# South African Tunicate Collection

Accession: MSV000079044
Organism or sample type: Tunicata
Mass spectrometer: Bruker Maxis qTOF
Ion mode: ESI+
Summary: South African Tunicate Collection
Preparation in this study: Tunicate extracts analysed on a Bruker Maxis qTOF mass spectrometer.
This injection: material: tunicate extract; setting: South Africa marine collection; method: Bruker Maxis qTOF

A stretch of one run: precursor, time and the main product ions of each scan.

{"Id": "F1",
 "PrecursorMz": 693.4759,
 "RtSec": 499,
 "mz_values": [109.1006, 135.1195, 184.0753, 329.2139, 332.3450, 336.3269, 337.3222, 338.3386, 344.3289, 346.3664, 356.3537, 362.3423, 363.3470, 364.3478, 375.2423, 378.3344, 380.3518, 381.3541, 382.3588, 401.2375, 584.4139, 693.4742],
 "intensity_values": [62, 42, 50, 43, 60, 69, 60, 47, 82, 43, 72, 999, 310, 116, 49, 45, 293, 79, 82, 55, 47, 402]}

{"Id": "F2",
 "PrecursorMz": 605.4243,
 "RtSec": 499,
 "mz_values": [127.1157, 184.0730, 297.2416, 301.1392, 309.1949, 309.2305, 329.6904, 333.1664, 336.3267, 337.1915, 338.1043, 338.3421, 350.3451, 362.3426, 363.3429, 364.3470, 380.3550, 385.1966, 388.2695, 429.2825, 509.2747, 605.4260],
 "intensity_values": [56, 44, 58, 66, 50, 45, 57, 120, 73, 65, 55, 70, 63, 294, 98, 45, 95, 44, 54, 55, 71, 999]}

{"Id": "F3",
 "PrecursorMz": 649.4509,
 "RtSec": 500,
 "mz_values": [184.0740, 296.2852, 303.9951, 321.1379, 324.3298, 336.3300, 337.1036, 337.3307, 338.3412, 341.2665, 344.3344, 350.3465, 354.3399, 356.3504, 362.3429, 363.3452, 368.3528, 376.2456, 378.3391, 380.3497, 401.2924, 649.4509],
 "intensity_values": [96, 73, 69, 65, 83, 259, 157, 60, 142, 71, 91, 120, 144, 118, 999, 352, 74, 74, 71, 274, 70, 624]}

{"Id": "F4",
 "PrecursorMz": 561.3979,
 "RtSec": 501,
 "mz_values": [144.0756, 261.1039, 266.1786, 271.1548, 289.2096, 297.2397, 321.2395, 329.2017, 336.3263, 337.1117, 337.3201, 339.2346, 356.3465, 507.5880, 544.3929, 559.2784, 561.3981],
 "intensity_values": [36, 29, 27, 32, 27, 65, 31, 24, 133, 36, 24, 31, 74, 35, 43, 23, 999]}

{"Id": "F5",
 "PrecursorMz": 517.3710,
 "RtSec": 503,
 "mz_values": [168.0766, 168.1075, 184.0727, 200.1087, 209.1983, 223.2067, 224.2078, 270.1771, 293.1782, 293.2451, 294.2444, 295.1869, 297.1932, 297.2404, 298.2445, 299.2452, 309.2700, 363.3469, 459.2951, 498.3498, 506.3384, 517.3696],
 "intensity_values": [31, 32, 41, 30, 30, 119, 30, 30, 26, 59, 45, 26, 35, 519, 81, 37, 56, 25, 24, 24, 29, 999]}

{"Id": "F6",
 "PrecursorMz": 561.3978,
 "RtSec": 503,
 "mz_values": [142.0613, 184.0750, 223.2047, 292.3055, 297.2399, 298.2472, 306.3151, 311.2478, 324.3317, 336.3161, 337.1060, 338.3366, 343.0648, 345.2379, 357.1821, 362.3428, 364.3506, 380.3544, 443.2889, 460.2773, 525.3359, 561.3962],
 "intensity_values": [68, 60, 81, 83, 248, 59, 102, 67, 114, 137, 105, 124, 76, 90, 70, 79, 65, 73, 78, 74, 65, 999]}

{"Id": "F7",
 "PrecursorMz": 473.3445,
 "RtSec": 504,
 "mz_values": [118.0818, 122.0808, 156.0802, 223.2082, 224.2135, 245.1889, 247.1906, 249.1808, 251.1966, 253.2158, 255.1266, 255.1688, 361.2743, 362.7863, 370.2794, 372.2721, 373.2436, 456.3347, 470.3341, 470.3870, 471.3617, 473.3440],
 "intensity_values": [51, 46, 40, 97, 41, 81, 51, 55, 115, 72, 48, 41, 40, 57, 68, 100, 53, 44, 64, 41, 68, 999]}

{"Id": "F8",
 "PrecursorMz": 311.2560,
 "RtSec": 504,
 "mz_values": [135.1134, 153.0571, 193.1206, 209.1169, 237.1113, 255.1208, 255.1473, 257.1468, 268.2030, 288.2192, 291.2245, 291.2674, 293.1714, 293.2539, 294.2534, 309.2054, 309.2447, 309.2759, 311.2557],
 "intensity_values": [79, 53, 108, 160, 375, 105, 91, 74, 78, 83, 83, 64, 135, 72, 59, 289, 101, 161, 999]}

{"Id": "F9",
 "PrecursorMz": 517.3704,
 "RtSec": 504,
 "mz_values": [120.0882, 252.1935, 292.1763, 293.2091, 293.2430, 294.2529, 294.2804, 295.2189, 295.2863, 296.2642, 297.1432, 297.2433, 298.2430, 299.1963, 299.2390, 362.3422, 387.1685, 460.2006, 463.2390, 496.3904, 514.4095, 517.3717],
 "intensity_values": [74, 75, 78, 53, 96, 55, 179, 66, 121, 60, 54, 999, 148, 110, 64, 90, 73, 76, 75, 78, 69, 539]}

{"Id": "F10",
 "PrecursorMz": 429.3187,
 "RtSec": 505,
 "mz_values": [105.0708, 209.1894, 223.2032, 241.0012, 272.1025, 391.0992, 391.3707, 409.4045, 418.2362, 427.2396, 429.3195],
 "intensity_values": [45, 95, 165, 35, 36, 40, 37, 45, 36, 47, 999]}

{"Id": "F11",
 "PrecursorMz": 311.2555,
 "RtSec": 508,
 "mz_values": [54.9514, 109.1009, 125.0583, 135.1182, 153.0545, 155.1177, 176.1541, 191.1093, 209.1180, 237.1137, 238.1189, 239.1242, 255.1213, 256.1323, 291.2728, 293.1714, 296.2974, 309.2424, 309.2780, 311.2560],
 "intensity_values": [83, 75, 62, 65, 180, 61, 76, 95, 210, 200, 152, 75, 119, 56, 88, 49, 80, 106, 328, 999]}

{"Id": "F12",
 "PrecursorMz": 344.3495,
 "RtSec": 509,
 "mz_values": [96.0778, 109.1046, 239.2365, 240.2372, 243.1579, 275.2744, 294.3196, 295.3105, 296.3343, 301.1330, 307.3105, 308.2975, 322.2788, 323.2292, 324.2775, 324.3271, 325.3307, 326.3083, 327.3074, 341.2662, 342.2693, 344.3513],
 "intensity_values": [78, 119, 98, 72, 72, 87, 52, 56, 59, 59, 56, 108, 72, 79, 47, 999, 146, 392, 100, 88, 692, 307]}

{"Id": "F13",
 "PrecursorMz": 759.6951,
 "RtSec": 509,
 "mz_values": [168.0784, 184.0734, 332.3308, 344.3316, 362.3424, 363.3457, 364.3527, 380.3519, 381.3555, 382.3668],
 "intensity_values": [26, 25, 31, 35, 999, 294, 79, 259, 58, 92]}

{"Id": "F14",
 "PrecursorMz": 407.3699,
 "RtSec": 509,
 "mz_values": [97.1099, 103.0523, 105.0694, 108.0820, 109.0688, 121.1006, 137.1334, 162.1278, 177.0950, 293.2816, 317.2785, 356.3397, 358.3493, 373.2153, 373.3477, 386.3495, 387.3340, 388.3579, 389.3603, 390.3581, 404.3477, 407.3728],
 "intensity_values": [32, 44, 75, 43, 33, 46, 62, 36, 33, 151, 37, 57, 71, 34, 42, 37, 41, 999, 371, 51, 52, 90]}

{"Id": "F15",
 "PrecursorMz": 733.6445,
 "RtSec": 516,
 "mz_values": [168.0802, 184.0739, 308.3340, 334.3508, 336.3266, 338.3409, 339.3495, 344.3370, 354.2957, 354.3301, 355.2780, 356.3570, 362.3422, 363.3480, 364.3574, 365.3640, 380.3513, 381.3536, 382.3673, 383.3708, 404.3492, 731.4600],
 "intensity_values": [66, 148, 59, 90, 72, 114, 73, 56, 176, 76, 112, 71, 999, 445, 354, 98, 403, 121, 508, 88, 55, 85]}

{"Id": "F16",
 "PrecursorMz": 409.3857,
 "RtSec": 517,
 "mz_values": [121.0984, 122.1084, 131.0860, 253.1895, 260.2347, 294.2848, 301.2944, 318.3196, 319.3014, 330.3260, 344.3243, 351.3622, 371.3498, 372.3602, 373.3470, 388.3593, 389.3625, 390.3661, 391.3787, 406.3670, 407.3694, 409.3878],
 "intensity_values": [50, 48, 56, 37, 40, 50, 39, 42, 46, 38, 50, 39, 51, 68, 61, 852, 999, 403, 152, 81, 102, 183]}

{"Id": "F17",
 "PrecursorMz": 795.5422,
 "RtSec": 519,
 "mz_values": [184.0741, 311.2556, 336.3353, 355.2913, 362.3441, 363.3418, 376.3650, 380.3518, 381.3135, 381.3523, 382.3647, 401.1656, 402.3392, 404.3466, 413.2411, 602.3087, 611.5281, 792.5258, 792.5735, 792.6812, 793.6332, 795.5467],
 "intensity_values": [999, 106, 74, 71, 668, 104, 85, 155, 78, 93, 193, 74, 79, 105, 88, 71, 110, 93, 100, 134, 411, 368]}

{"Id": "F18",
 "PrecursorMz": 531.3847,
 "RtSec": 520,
 "mz_values": [94.0669, 104.1083, 184.0715, 215.1806, 219.1411, 232.1338, 308.2671, 311.2554, 312.2610, 313.2559, 489.2832, 496.3994, 528.3810, 531.3868],
 "intensity_values": [78, 97, 53, 80, 65, 87, 54, 999, 252, 97, 53, 91, 95, 419]}

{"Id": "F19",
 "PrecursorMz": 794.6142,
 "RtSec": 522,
 "mz_values": [131.0902, 184.0732, 185.0764, 186.0178, 362.3437, 363.3448, 364.3533, 365.3583, 368.3483, 380.3568, 381.3488, 382.3636, 395.2359, 404.3416, 418.1143, 418.3325, 419.2211, 422.3602, 578.7676, 791.5433, 792.6926, 794.6075],
 "intensity_values": [67, 999, 120, 65, 390, 182, 161, 67, 94, 155, 80, 95, 81, 73, 81, 83, 74, 74, 65, 71, 74, 203]}

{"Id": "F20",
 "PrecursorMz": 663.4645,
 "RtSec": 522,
 "mz_values": [279.0886, 281.1756, 334.3570, 338.3405, 350.3395, 356.3567, 362.3413, 363.3448, 364.3546, 365.3640, 371.2672, 375.2440, 376.3528, 377.2166, 380.3529, 382.3701, 383.3731, 388.2465, 402.3372, 419.2116, 432.8161, 663.4639],
 "intensity_values": [71, 67, 74, 140, 64, 80, 999, 193, 274, 98, 78, 60, 63, 59, 216, 144, 68, 89, 64, 57, 57, 846]}

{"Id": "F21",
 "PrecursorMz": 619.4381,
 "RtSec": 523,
 "mz_values": [184.0739, 289.2693, 298.2496, 311.2551, 312.2563, 329.2492, 332.2562, 333.1638, 334.3542, 335.1819, 337.1058, 338.1198, 356.3497, 362.3436, 363.3505, 364.3534, 380.2122, 382.3605, 429.2665, 459.7780, 619.4387],
 "intensity_values": [92, 47, 57, 243, 129, 53, 58, 129, 48, 72, 62, 69, 117, 249, 56, 73, 57, 82, 50, 87, 999]}

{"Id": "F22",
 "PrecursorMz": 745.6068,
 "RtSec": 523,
 "mz_values": [115.0542, 137.1321, 168.0785, 184.0746, 311.2566, 334.3556, 345.3301, 350.3430, 351.3476, 352.3521, 362.3433, 363.3465, 364.3547, 365.3549, 368.3431, 370.3733, 376.3669, 378.3413, 380.3539, 381.3545, 382.3671, 383.3717],
 "intensity_values": [71, 67, 93, 205, 90, 68, 135, 227, 78, 169, 999, 195, 242, 229, 90, 79, 102, 71, 116, 94, 256, 85]}

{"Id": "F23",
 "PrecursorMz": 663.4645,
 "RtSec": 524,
 "mz_values": [93.0665, 184.0769, 317.1756, 332.3376, 337.1021, 338.3450, 344.3590, 350.3427, 352.3576, 356.3550, 362.3419, 363.3444, 364.3562, 365.3538, 366.3550, 370.3719, 378.3318, 380.3501, 382.3702, 383.3653, 408.3862, 663.4668],
 "intensity_values": [73, 91, 86, 86, 75, 156, 74, 184, 133, 121, 999, 194, 261, 119, 107, 127, 73, 203, 273, 89, 71, 416]}

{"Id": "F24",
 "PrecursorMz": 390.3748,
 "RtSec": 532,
 "mz_values": [91.0550, 133.1006, 140.1562, 149.0248, 171.1012, 184.0720, 247.1211, 249.1815, 325.1081, 346.3439, 356.3345, 358.3456, 362.3358, 371.2918, 372.3560, 376.3554, 379.7952, 381.3121, 388.2390, 388.2894, 388.3548, 390.3707],
 "intensity_values": [53, 78, 58, 165, 62, 36, 53, 60, 59, 89, 40, 100, 41, 47, 72, 742, 54, 53, 56, 56, 264, 999]}

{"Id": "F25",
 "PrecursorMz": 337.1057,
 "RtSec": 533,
 "mz_values": [168.1819, 249.1466, 281.2518, 292.3033, 295.1734, 298.2304, 304.2815, 310.2965, 320.2921, 321.2975, 327.7707, 330.2562, 335.1819, 335.2169, 335.2498, 335.2919, 337.1046],
 "intensity_values": [83, 68, 82, 107, 55, 79, 87, 115, 104, 134, 80, 80, 115, 102, 64, 97, 999]}

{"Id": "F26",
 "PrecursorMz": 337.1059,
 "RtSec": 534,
 "mz_values": [94.0725, 111.1180, 127.0300, 135.0774, 163.1445, 221.1904, 224.1292, 248.2484, 295.1570, 297.3069, 317.2715, 318.2953, 319.2627, 319.2958, 319.9544, 320.2911, 321.2885, 334.3062, 335.1280, 335.2441, 335.2964, 337.1042],
 "intensity_values": [66, 57, 66, 65, 94, 65, 54, 53, 46, 53, 95, 64, 91, 82, 71, 45, 95, 59, 54, 102, 93, 999]}

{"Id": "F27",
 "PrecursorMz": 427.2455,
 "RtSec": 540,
 "mz_values": [163.0396, 165.1219, 189.0151, 193.2029, 212.2410, 213.1895, 277.1954, 283.1422, 346.3413, 383.2198, 388.3594, 389.3598, 394.3187, 406.3662, 407.3077, 407.3720, 410.3504, 411.3254, 424.2920, 425.2721, 425.3871, 427.2456],
 "intensity_values": [42, 50, 45, 42, 51, 54, 39, 43, 45, 40, 90, 41, 45, 169, 50, 94, 42, 86, 65, 56, 64, 999]}

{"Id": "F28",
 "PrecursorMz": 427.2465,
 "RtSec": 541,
 "mz_values": [127.1602, 129.1234, 132.0992, 165.0375, 167.1024, 189.0203, 203.1472, 275.1158, 301.1418, 315.1231, 389.3480, 390.3641, 392.3047, 406.3753, 407.3720, 408.3797, 410.3632, 417.7686, 424.3838, 425.2073, 425.3807, 427.2461],
 "intensity_values": [45, 45, 44, 47, 69, 74, 45, 45, 42, 83, 57, 59, 59, 88, 96, 85, 55, 49, 104, 40, 81, 999]}

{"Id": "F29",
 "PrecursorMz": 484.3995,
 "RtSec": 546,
 "mz_values": [93.0683, 223.0904, 237.2199, 238.2269, 245.1876, 249.1891, 249.2216, 250.2198, 251.1676, 251.2003, 251.2346, 252.2442, 259.2011, 259.2404, 346.3467, 360.2293, 452.3763, 477.3799, 481.3024, 482.3005, 482.3699, 484.3983],
 "intensity_values": [70, 98, 340, 89, 179, 140, 83, 112, 99, 82, 999, 160, 187, 75, 74, 72, 85, 82, 231, 86, 72, 309]}

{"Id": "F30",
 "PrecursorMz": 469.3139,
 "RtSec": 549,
 "mz_values": [107.0864, 109.1024, 231.1768, 233.1450, 235.1681, 237.2204, 252.2565, 259.2041, 341.2363, 377.2499, 414.2542, 434.3268, 448.3817, 449.2061, 450.3965, 451.3801, 466.2643, 466.3439, 466.3985, 467.3142, 467.4003, 469.3123],
 "intensity_values": [64, 48, 47, 50, 48, 155, 62, 99, 68, 60, 56, 50, 72, 50, 99, 42, 50, 41, 71, 66, 121, 999]}

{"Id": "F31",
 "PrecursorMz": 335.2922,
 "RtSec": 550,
 "mz_values": [147.1211, 150.0627, 163.1474, 279.2782, 298.2725, 315.2480, 317.2827, 318.2831, 319.2997, 333.1672, 333.2723, 335.2953],
 "intensity_values": [99, 86, 154, 124, 122, 92, 114, 109, 264, 999, 345, 390]}

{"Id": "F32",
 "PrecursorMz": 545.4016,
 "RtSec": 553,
 "mz_values": [149.0628, 158.0805, 263.1335, 263.2313, 266.1874, 267.1245, 267.2356, 285.2281, 289.2153, 293.2513, 296.2235, 297.1452, 297.2343, 311.2556, 381.8224, 404.2467, 406.7657, 415.1745, 501.3245, 540.8150, 543.2935, 545.4018],
 "intensity_values": [65, 59, 95, 58, 77, 50, 97, 54, 59, 92, 56, 67, 92, 65, 70, 80, 99, 71, 51, 71, 51, 999]}

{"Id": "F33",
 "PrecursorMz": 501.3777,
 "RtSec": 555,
 "mz_values": [121.1053, 210.0445, 249.1577, 249.1861, 249.2218, 249.2613, 251.1973, 251.2373, 252.2387, 267.1808, 273.2180, 275.2376, 285.2833, 310.2088, 346.3542, 361.2775, 415.7788, 467.3109, 481.3531, 498.3712, 499.3426, 501.3739],
 "intensity_values": [35, 37, 64, 29, 89, 37, 29, 999, 251, 36, 43, 37, 29, 47, 39, 36, 41, 39, 38, 33, 45, 373]}

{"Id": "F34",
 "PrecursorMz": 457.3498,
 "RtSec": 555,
 "mz_values": [209.1117, 209.1934, 223.2061, 237.2304, 251.2375, 254.2661, 352.6973, 438.4243, 455.2920, 457.3486],
 "intensity_values": [58, 121, 54, 57, 135, 60, 61, 56, 48, 999]}

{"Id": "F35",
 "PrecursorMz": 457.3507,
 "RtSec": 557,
 "mz_values": [143.0890, 162.0796, 209.1454, 209.1886, 210.1949, 211.1749, 251.2350, 252.2380, 299.7339, 305.7306, 315.1636, 317.2579, 376.9063, 421.4026, 426.7924, 428.3387, 438.3873, 454.3213, 455.2278, 455.2892, 455.3827, 457.3500],
 "intensity_values": [70, 80, 63, 185, 63, 57, 127, 61, 73, 89, 72, 52, 89, 83, 73, 70, 77, 52, 68, 65, 68, 999]}

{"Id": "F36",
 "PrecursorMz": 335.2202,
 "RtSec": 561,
 "mz_values": [100.0599, 120.0914, 121.0981, 149.0559, 150.0239, 151.0986, 217.1130, 223.0881, 224.0990, 238.2210, 273.2122, 275.2477, 291.2860, 301.2471, 311.2388, 320.2998, 321.3105, 332.3331, 333.1664, 333.2367, 333.2773, 335.2190],
 "intensity_values": [53, 57, 43, 54, 45, 86, 59, 46, 45, 53, 84, 58, 53, 76, 65, 44, 48, 60, 260, 109, 147, 999]}

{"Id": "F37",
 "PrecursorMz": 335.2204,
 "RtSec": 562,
 "mz_values": [131.0881, 148.1138, 149.0259, 150.0652, 168.0307, 177.1370, 223.0944, 249.1828, 274.2200, 291.2777, 291.3181, 293.1739, 319.2956, 332.3271, 333.1147, 333.1652, 333.2288, 333.2798, 335.2196],
 "intensity_values": [25, 35, 54, 29, 78, 40, 50, 62, 28, 23, 23, 45, 40, 42, 23, 185, 29, 25, 999]}

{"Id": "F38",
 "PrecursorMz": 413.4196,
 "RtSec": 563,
 "mz_values": [94.9561, 95.0744, 107.0829, 163.1141, 203.1839, 210.1102, 278.2882, 322.3152, 336.3527, 362.3722, 363.3856, 365.3333, 374.3816, 391.3775, 392.3871, 393.3910, 394.3996, 395.4032, 396.3123, 410.3993, 411.4028, 413.4179],
 "intensity_values": [46, 45, 42, 38, 39, 58, 40, 52, 65, 47, 80, 44, 48, 40, 999, 638, 331, 74, 52, 368, 430, 247]}

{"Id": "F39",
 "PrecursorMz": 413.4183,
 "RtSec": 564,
 "mz_values": [95.0844, 133.0901, 150.0930, 206.1229, 212.2090, 311.8847, 320.3283, 363.3873, 374.3842, 375.3815, 376.3784, 390.3757, 391.2839, 392.3876, 393.3920, 394.4008, 395.4028, 396.3070, 396.4085, 410.3965, 411.4004, 413.4192],
 "intensity_values": [54, 52, 45, 50, 48, 48, 47, 65, 106, 51, 51, 46, 44, 824, 999, 246, 58, 83, 59, 397, 420, 242]}

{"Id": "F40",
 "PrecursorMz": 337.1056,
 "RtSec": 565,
 "mz_values": [113.0555, 119.0894, 223.0912, 277.2590, 279.2313, 304.2617, 319.2827, 322.2761, 322.3377, 335.2187, 335.2621, 337.1041],
 "intensity_values": [68, 53, 50, 55, 68, 63, 53, 483, 84, 308, 94, 999]}

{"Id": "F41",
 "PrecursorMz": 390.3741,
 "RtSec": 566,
 "mz_values": [94.0651, 97.0805, 108.0752, 109.0983, 133.0696, 149.0258, 150.0262, 169.0966, 171.1141, 184.0707, 249.1694, 311.2777, 328.8273, 344.3316, 355.1447, 360.3339, 369.3875, 372.3655, 373.3649, 374.3784, 375.3807, 390.3720],
 "intensity_values": [35, 43, 53, 51, 46, 50, 36, 67, 44, 74, 35, 40, 45, 34, 62, 38, 43, 95, 92, 73, 102, 999]}

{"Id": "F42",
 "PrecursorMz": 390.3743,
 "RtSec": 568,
 "mz_values": [109.0993, 110.1022, 124.9986, 133.1005, 149.0245, 159.1183, 160.1177, 168.0822, 176.1456, 184.0721, 225.0980, 295.3066, 300.2539, 360.3564, 361.3669, 372.3630, 373.3705, 374.3775, 375.2926, 375.3830, 390.3737],
 "intensity_values": [56, 56, 51, 49, 184, 47, 68, 59, 48, 151, 66, 63, 73, 69, 48, 102, 100, 181, 47, 51, 999]}

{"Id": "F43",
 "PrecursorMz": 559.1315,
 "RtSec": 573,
 "mz_values": [168.0681, 207.0309, 223.0623, 225.0726, 225.1514, 226.0493, 227.0365, 255.1841, 285.0260, 299.0564, 301.0677, 311.2594, 356.0731, 358.0607, 371.1120, 372.1119, 373.0961, 374.1007, 375.1051, 442.2683, 443.4276, 559.1315],
 "intensity_values": [74, 70, 73, 62, 70, 68, 94, 67, 82, 65, 59, 94, 65, 68, 83, 51, 65, 87, 92, 67, 77, 999]}

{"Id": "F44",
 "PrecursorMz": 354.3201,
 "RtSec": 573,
 "mz_values": [99.0620, 167.0698, 184.0795, 218.1843, 256.2112, 295.2815, 298.2693, 311.2254, 311.2500, 313.2907, 314.2892, 315.2929, 316.1709, 319.3403, 331.3029, 332.3069, 334.3214, 338.3427, 349.3155, 351.3252, 354.3159],
 "intensity_values": [73, 53, 103, 82, 74, 94, 118, 71, 97, 268, 69, 48, 72, 74, 999, 162, 74, 95, 51, 55, 230]}

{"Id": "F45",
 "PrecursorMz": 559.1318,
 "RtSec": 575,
 "mz_values": [127.0818, 223.0691, 225.0539, 227.0418, 269.0014, 279.0156, 285.0176, 287.0181, 299.0471, 300.0768, 301.0647, 301.1375, 351.2587, 352.0865, 355.0753, 356.0699, 357.0731, 371.0873, 372.1093, 373.0998, 548.8640, 559.1318],
 "intensity_values": [51, 84, 59, 57, 71, 59, 77, 37, 38, 56, 55, 37, 46, 42, 37, 35, 52, 75, 78, 110, 49, 999]}

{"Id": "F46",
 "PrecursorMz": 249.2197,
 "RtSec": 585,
 "mz_values": [99.0281, 107.0836, 109.0932, 121.1015, 125.1004, 135.0844, 135.1140, 136.0870, 193.1947, 233.2255, 249.2235],
 "intensity_values": [151, 130, 114, 109, 286, 114, 120, 143, 109, 120, 999]}

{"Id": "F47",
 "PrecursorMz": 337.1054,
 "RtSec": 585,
 "mz_values": [132.0985, 293.1781, 303.2999, 304.2975, 319.2929, 321.3190, 335.1792, 335.2256, 335.2893, 337.1035],
 "intensity_values": [76, 52, 57, 58, 40, 56, 40, 48, 61, 999]}

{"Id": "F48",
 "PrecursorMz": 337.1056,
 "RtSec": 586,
 "mz_values": [109.1080, 123.1163, 136.1142, 159.0782, 162.1076, 290.2810, 307.2453, 308.3005, 320.2990, 321.3179, 334.1690, 335.1826, 335.2862, 337.1054],
 "intensity_values": [55, 39, 37, 48, 63, 36, 50, 33, 87, 34, 64, 47, 48, 999]}

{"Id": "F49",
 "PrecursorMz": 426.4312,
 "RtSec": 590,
 "mz_values": [57.9472, 132.0918, 163.1458, 173.0946, 191.1051, 299.2728, 346.3400, 373.3320, 380.3398, 385.2388, 388.3613, 391.3307, 392.3366, 406.3704, 406.4052, 407.2855, 408.3330, 408.3817, 409.3546, 424.3105, 424.3793, 426.4306],
 "intensity_values": [81, 85, 75, 122, 105, 145, 133, 80, 73, 155, 91, 158, 99, 176, 88, 74, 68, 73, 78, 91, 398, 999]}

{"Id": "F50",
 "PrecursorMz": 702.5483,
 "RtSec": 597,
 "mz_values": [143.1149, 184.0735, 185.0746, 196.0780, 266.2848, 282.1571, 292.1457, 299.1214, 337.1051, 338.1143, 339.2906, 341.2303, 345.2785, 365.1400, 479.2751, 510.4685, 561.5287, 564.5363, 636.0806, 698.4672, 700.5735, 702.5522],
 "intensity_values": [78, 999, 85, 101, 104, 85, 112, 82, 233, 128, 96, 68, 83, 81, 73, 83, 122, 83, 85, 91, 138, 109]}

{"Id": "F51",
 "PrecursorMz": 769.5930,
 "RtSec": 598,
 "mz_values": [124.9970, 168.0811, 184.0743, 204.0859, 286.2509, 361.2729, 385.2301, 413.2651, 502.2903, 503.2933, 518.3623, 590.5062, 610.5115, 738.5268, 752.5081, 765.5927, 765.6592, 766.5641, 767.5277, 767.5798, 767.6244, 769.5844],
 "intensity_values": [62, 70, 999, 67, 54, 167, 95, 54, 90, 65, 55, 141, 62, 68, 58, 55, 71, 101, 69, 106, 71, 236]}

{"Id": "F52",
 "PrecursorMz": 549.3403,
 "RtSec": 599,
 "mz_values": [124.9987, 133.0641, 141.0748, 151.0771, 161.0606, 179.0697, 184.0726, 185.0836, 207.0652, 225.0763, 251.0913, 284.2188, 343.2160, 350.2261, 357.2093, 377.1928, 385.3277, 437.2212, 489.3223, 490.3187, 530.3878, 549.3379],
 "intensity_values": [72, 70, 67, 54, 129, 102, 54, 118, 116, 107, 71, 80, 78, 72, 70, 92, 78, 123, 85, 66, 61, 999]}

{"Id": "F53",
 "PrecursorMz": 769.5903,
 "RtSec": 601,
 "mz_values": [126.0571, 149.0643, 157.1051, 168.0775, 184.0744, 184.1098, 185.0778, 337.1064, 361.2740, 407.1625, 429.2324, 502.2953, 509.3322, 590.5138, 591.5018, 627.5347, 714.5052, 736.5483, 738.5417, 766.5664, 767.5855, 769.5866],
 "intensity_values": [63, 59, 58, 59, 999, 174, 146, 71, 94, 78, 71, 175, 84, 75, 89, 65, 67, 60, 130, 171, 78, 143]}

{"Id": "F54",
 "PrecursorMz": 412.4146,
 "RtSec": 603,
 "mz_values": [121.1018, 125.0018, 128.0770, 133.1000, 150.0981, 184.0766, 185.1306, 252.1833, 280.2362, 355.2670, 374.3689, 377.3024, 391.3929, 392.3847, 393.3051, 393.3916, 394.3267, 394.4020, 395.3337, 395.4061, 410.3983, 412.4130],
 "intensity_values": [204, 185, 214, 208, 191, 305, 143, 149, 198, 143, 178, 178, 165, 999, 276, 195, 279, 678, 308, 454, 260, 850]}

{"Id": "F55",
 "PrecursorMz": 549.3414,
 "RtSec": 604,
 "mz_values": [104.1027, 139.0778, 149.0643, 161.0571, 167.0687, 183.0639, 184.0693, 185.0816, 189.0546, 207.0644, 225.0770, 273.2126, 377.1982, 379.2042, 437.2184, 489.3163, 492.3281, 534.4434, 546.3724, 546.4500, 547.3747, 549.3406],
 "intensity_values": [91, 139, 137, 142, 87, 85, 109, 87, 65, 244, 104, 68, 101, 68, 74, 127, 67, 67, 107, 65, 139, 999]}

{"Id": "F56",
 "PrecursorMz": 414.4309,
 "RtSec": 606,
 "mz_values": [103.0561, 119.0844, 125.0007, 129.0781, 134.1015, 135.0765, 159.0904, 169.0858, 171.1176, 173.0940, 184.0759, 245.0747, 271.2533, 372.2831, 393.3847, 394.3363, 394.4048, 395.3345, 395.4054, 396.4175, 412.4125, 414.4308],
 "intensity_values": [58, 58, 74, 60, 59, 57, 61, 52, 41, 44, 81, 69, 57, 57, 74, 71, 146, 60, 128, 63, 70, 999]}

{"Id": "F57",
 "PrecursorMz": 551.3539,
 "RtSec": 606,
 "mz_values": [108.0145, 124.9986, 138.0664, 155.0972, 167.0721, 183.0664, 184.0720, 185.0776, 207.0649, 225.0767, 240.1247, 273.1779, 377.1984, 379.2108, 387.7395, 489.3158, 491.3529, 492.3347, 493.2804, 549.3381, 551.3539],
 "intensity_values": [74, 64, 79, 81, 95, 65, 125, 66, 83, 102, 74, 60, 64, 69, 74, 104, 53, 76, 55, 999, 799]}

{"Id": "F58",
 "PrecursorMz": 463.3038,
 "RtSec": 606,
 "mz_values": [144.1040, 152.0706, 243.0986, 313.2981, 444.3903, 459.3532, 460.3172, 461.2893, 463.3013],
 "intensity_values": [65, 66, 65, 66, 78, 53, 52, 54, 999]}

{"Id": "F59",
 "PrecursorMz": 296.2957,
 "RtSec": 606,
 "mz_values": [111.0785, 113.1379, 123.1130, 126.0915, 155.1082, 203.1045, 221.1150, 225.0911, 257.2404, 262.2507, 294.2783, 296.2947],
 "intensity_values": [106, 64, 63, 55, 54, 85, 88, 65, 60, 45, 305, 999]}

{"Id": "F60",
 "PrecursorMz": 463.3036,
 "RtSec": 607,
 "mz_values": [97.0627, 129.0680, 137.1309, 141.0526, 184.0713, 248.2000, 325.2783, 343.3186, 351.1771, 423.3055, 433.8053, 444.3784, 445.3835, 461.3942, 463.3024],
 "intensity_values": [40, 29, 34, 83, 24, 33, 27, 33, 63, 23, 36, 55, 25, 28, 999]}

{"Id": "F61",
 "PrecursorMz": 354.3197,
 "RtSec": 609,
 "mz_values": [109.1065, 113.0790, 127.0936, 129.0736, 131.0864, 135.0844, 154.1080, 251.2739, 258.1241, 267.2733, 295.2794, 296.2862, 311.1579, 313.2924, 315.2922, 331.3025, 332.3037, 333.3114, 336.3260, 339.3465, 352.3260, 354.3162],
 "intensity_values": [75, 110, 84, 101, 145, 81, 82, 87, 78, 87, 133, 105, 77, 739, 84, 999, 123, 113, 77, 101, 107, 598]}

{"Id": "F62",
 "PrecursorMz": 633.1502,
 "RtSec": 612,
 "mz_values": [141.0643, 219.1514, 223.0593, 224.0580, 225.0457, 248.1349, 249.0855, 287.0068, 293.1749, 347.1913, 356.0714, 357.0706, 371.1008, 372.1028, 373.0935, 374.0977, 431.0921, 446.1198, 618.2894, 626.7746, 631.4042, 633.1492],
 "intensity_values": [44, 44, 76, 57, 62, 57, 47, 49, 90, 63, 46, 54, 61, 103, 157, 70, 56, 59, 59, 48, 103, 999]}

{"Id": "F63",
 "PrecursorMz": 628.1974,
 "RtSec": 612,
 "mz_values": [223.0620, 224.0621, 225.0424, 266.9987, 268.0036, 268.9792, 281.0523, 282.0498, 285.0114, 286.0075, 287.0056, 297.0877, 299.0645, 355.0696, 356.0695, 357.0684, 359.0286, 371.1010, 372.1018, 373.1006, 445.1177, 446.1231],
 "intensity_values": [505, 187, 344, 205, 191, 145, 282, 146, 162, 183, 195, 277, 261, 381, 168, 286, 222, 999, 465, 366, 305, 150]}
